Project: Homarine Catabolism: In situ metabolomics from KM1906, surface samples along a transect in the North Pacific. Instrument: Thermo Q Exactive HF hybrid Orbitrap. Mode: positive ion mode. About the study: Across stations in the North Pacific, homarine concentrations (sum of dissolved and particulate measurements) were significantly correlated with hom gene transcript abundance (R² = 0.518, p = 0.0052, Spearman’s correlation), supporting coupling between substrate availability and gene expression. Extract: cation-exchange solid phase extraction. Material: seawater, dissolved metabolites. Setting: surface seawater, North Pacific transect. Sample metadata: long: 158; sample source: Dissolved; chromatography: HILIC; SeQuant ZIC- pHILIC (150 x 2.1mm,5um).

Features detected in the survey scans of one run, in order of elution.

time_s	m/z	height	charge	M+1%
1244	85.077	4.4e4	-	-
1244	227.300	2.1e4	-	-
1244	128.082	1.9e4	-	-
1244	496.872	1.8e4	-	-
1244	166.050	1.7e4	-	-
1244	399.028	1.6e4	-	-
1244	178.903	1.6e4	-	-
1246	77.039	5.9e4	-	-
1246	212.165	2.4e4	-	-
1246	127.112	1.7e4	-	-
1246	104.107	1.7e4	-	-
1246	63.064	1.6e4	-	-
1246	412.889	1.6e4	-	-
1248	234.134	2.9e4	-	-
1248	233.122	1.7e4	-	-
1249	175.054	2.3e4	-	-
1249	274.274	1.6e4	-	-
1250	482.837	1.7e4	-	-
1250	404.859	1.7e4	-	-
1250	312.041	1.6e4	-	-
1251	142.004	4.2e4	-	-
1251	167.107	3.1e4	-	-
1251	169.086	1.8e4	-	-
1251	261.121	1.8e4	-	-
1251	182.027	1.7e4	-	-
1252	110.060	2.3e4	-	-
1252	167.154	1.8e4	-	-
1252	280.911	1.6e4	-	-
1252	314.147	1.5e4	-	-
1253	322.867	1.7e4	-	-
1254	373.946	2.1e4	-	-
1254	211.062	1.6e4	-	-
1255	171.960	1.8e4	-	-
1255	151.097	1.6e4	-	-
1257	198.944	2.0e4	-	-
1257	375.887	1.7e4	-	-
1258	170.154	1.9e4	-	-
1258	158.118	1.7e4	-	-
1259	479.863	1.7e4	-	-
1260	141.051	5.2e4	-	-
1260	128.093	2.0e4	-	-
1260	214.180	1.5e4	-	-
1261	120.973	5.1e4	-	-
1261	230.065	3.5e4	-	-
1261	174.113	1.9e4	-	-
1261	111.117	1.8e4	-	-
1261	338.870	1.6e4	-	-
1262	124.051	2.9e4	-	-
1262	112.087	2.0e4	-	-
1262	233.122	2.0e4	-	-
1263	93.045	1.7e4	-	-
1263	381.881	1.6e4	-	-
1264	230.085	3.5e4	-	-
1264	124.041	2.3e4	-	-
1264	183.102	2.0e4	-	-
1264	340.268	1.8e4	-	-
1264	492.324	1.7e4	-	-
1265	152.128	3.7e4	-	-
1265	125.082	2.2e4	-	-
1265	139.075	2.0e4	-	-
1266	356.280	1.6e4	-	-
1267	105.043	4.5e4	-	-
1267	298.902	2.4e4	-	-
1267	230.175	2.0e4	-	-
1267	170.118	1.5e4	-	-
1267	172.097	1.9e4	-	-
1267	141.139	1.7e4	-	-
1267	276.921	1.6e4	-	-
1268	336.326	1.7e4	-	-
1268	232.114	1.7e4	-	-
1268	374.857	1.7e4	-	-
1268	230.140	1.6e4	-	-
1269	414.837	2.1e4	-	-
1270	279.915	1.8e4	-	-
1271	227.303	1.7e4	-	-
1272	336.860	2.7e4	-	-
1272	222.966	2.3e4	-	-
1272	75.094	1.7e4	-	-
1273	261.121	1.6e4	-	-
1274	181.939	4.4e4	-	-
1274	166.050	2.0e4	-	-
1274	93.045	1.7e4	-	-
1274	120.072	1.7e4	-	-
1276	229.199	1.6e4	-	-
1277	173.081	1.8e4	-	-
1277	436.819	1.5e4	-	-
1279	178.123	1.7e4	-	-
1279	419.894	1.7e4	-	-
1280	209.154	2.0e4	-	-
1280	259.916	2.3e4	-	-
1280	176.962	2.1e4	-	-
1280	358.878	1.6e4	-	-
1281	149.060	5.6e4	-	-
1282	156.138	2.1e4	-	-
1282	124.041	2.1e4	-	-
1284	247.092	1.7e4	-	-
1285	73.077	1.9e4	-	-
1287	128.093	1.8e4	-	-
1288	136.076	1.8e4	-	-
1288	180.940	1.8e4	-	-
1289	273.960	2.0e4	-	-
1289	182.027	1.8e4	-	-
1289	236.909	1.8e4	-	-
1289	233.122	1.7e4	-	-
1289	356.280	1.5e4	-	-
1290	71.050	1.9e4	-	-
1290	309.041	1.7e4	-	-
1291	93.070	2.2e4	-	-
1291	111.117	1.8e4	-	-
1292	119.062	1.7e4	-	-
1292	178.903	1.7e4	-	-
1292	264.890	1.7e4	-	-
1293	112.062	5.0e4	-	-
1293	141.091	2.9e4	-	-
1293	214.903	2.6e4	-	-
1293	213.281	2.5e4	-	-
1293	151.097	2.1e4	-	-
1293	141.139	1.7e4	-	-
1293	195.138	1.6e4	-	-
1293	185.117	2.5e4	-	-
1293	126.053	1.7e4	-	-
1293	72.045	1.7e4	-	-
1294	229.073	8.0e4	-	-
1294	174.113	2.2e4	-	-
1295	107.086	5.0e4	-	-
1295	506.852	2.4e4	-	-
1295	239.128	2.3e4	-	-
1295	420.332	1.9e4	-	-
1295	334.090	1.7e4	-	-
1295	103.051	1.7e4	-	-
1295	323.910	1.6e4	-	-
1295	274.122	1.6e4	-	-
1295	229.199	1.5e4	-	-
1296	100.113	9.1e4	-	-
1296	102.067	2.2e4	-	-
1296	171.102	2.1e4	-	-
1296	302.882	1.9e4	-	-
1296	128.082	1.8e4	-	-
1296	246.923	1.6e4	-	-
1297	380.859	1.9e4	-	-
1297	120.072	1.5e4	-	-
1298	266.915	2.0e4	-	-
1300	115.095	5.7e4	-	-
1300	496.872	2.2e4	-	-
1300	215.164	2.1e4	-	-
1300	195.088	1.8e4	-	-
1300	157.123	1.6e4	-	-
1301	223.097	6.8e4	-	-
1301	219.048	6.7e4	-	-
1301	105.045	4.5e4	-	-
1301	151.112	4.3e4	-	-
1301	125.096	2.4e4	-	-
1301	105.034	2.4e4	-	-
1301	234.116	2.2e4	-	-
1301	230.175	1.8e4	-	-
1301	135.067	1.6e4	-	-
1302	236.113	6.4e4	-	-
1302	77.039	6.2e4	-	-
1302	95.086	3.8e4	-	-
1302	462.147	2.3e4	-	-
1302	109.076	1.9e4	-	-
1302	111.039	1.9e4	-	-
1303	123.117	4.6e4	-	-
1303	181.122	4.1e4	-	-
1303	103.087	2.4e4	-	-
1303	101.035	2.3e4	-	-
1303	261.121	2.1e4	-	-
1305	124.051	2.5e4	-	-
1305	211.097	2.2e4	-	-
1306	240.142	2.0e4	-	-
1307	136.062	1.7e4	-	-
1307	208.939	1.7e4	-	-
1309	227.303	1.9e4	-	-
1311	124.042	2.0e4	-	-
1311	264.890	1.9e4	-	-
1313	204.923	1.5e4	-	-
